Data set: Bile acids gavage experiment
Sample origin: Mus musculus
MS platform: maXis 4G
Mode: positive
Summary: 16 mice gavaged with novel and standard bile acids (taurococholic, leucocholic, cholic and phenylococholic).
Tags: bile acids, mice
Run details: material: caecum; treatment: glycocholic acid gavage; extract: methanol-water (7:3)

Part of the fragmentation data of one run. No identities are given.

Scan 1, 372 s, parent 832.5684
strong (>30%): 299.2578 440.2751
medium (5-30%): 300.2615 379.2232 422.2641 423.2690 437.1919 441.2790
weak (<5%): 216.0643 268.2624 357.2797 437.2563 442.2794

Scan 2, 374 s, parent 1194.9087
strong (>30%): 413.2642 415.2805 807.5759
medium (5-30%): 357.2828 375.2887 408.3105 410.3249 411.3311 414.2686 433.2919 785.5933 786.5956 805.5601 808.5811

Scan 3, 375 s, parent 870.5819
strong (>30%): 337.2729
medium (5-30%): 338.2745 478.2912 479.2999 481.3254
weak (<5%): 339.2778 357.2768 479.2397 482.3181

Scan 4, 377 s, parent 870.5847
strong (>30%): 482.3229
medium (5-30%): 104.1127 184.0757 337.2720 357.2774 480.3394 483.3263
weak (<5%): 338.2734 478.2886 479.2390

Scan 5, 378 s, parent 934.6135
strong (>30%): 542.3204 543.3242
medium (5-30%): 184.0742 483.2480 544.3349
weak (<5%): 545.3387

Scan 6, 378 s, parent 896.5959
strong (>30%): 361.2720 504.3041
medium (5-30%): 104.1104 362.2765 445.2314 502.2922 505.3084

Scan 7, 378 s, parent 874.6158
strong (>30%): 482.3218
medium (5-30%): 104.1114 184.0749 483.3255
weak (<5%): 337.2751 480.3477 484.2577 484.3303

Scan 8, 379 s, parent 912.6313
strong (>30%): 184.0748 520.3395
medium (5-30%): 185.0777 516.3058 521.3409
weak (<5%): 337.2720 517.3044 522.3491 566.3265

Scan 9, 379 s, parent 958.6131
strong (>30%): 566.3198 567.3246
medium (5-30%): 184.0744 482.3195 507.2498 568.3378 569.3397
weak (<5%): 385.2750 508.2481

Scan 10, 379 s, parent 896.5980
strong (>30%): 361.2723 504.3023 505.3038
medium (5-30%): 104.1120 357.2844 362.2768 439.2241 445.2289 446.2377 500.2710 501.2768 502.2896 503.2933 566.3257

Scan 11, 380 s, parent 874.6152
strong (>30%): 337.2711 478.2918 479.2950 482.3195
medium (5-30%): 104.1082 184.0722 338.2789 339.2843 460.2794 461.2859 480.2382 480.3501 483.3246 542.3143

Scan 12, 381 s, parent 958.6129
strong (>30%): 478.2900 566.3190 567.3216
medium (5-30%): 184.0749 337.2738 385.2715 479.2942 482.3178 483.3224 488.3093 507.2495 542.3239 568.3394 569.3314
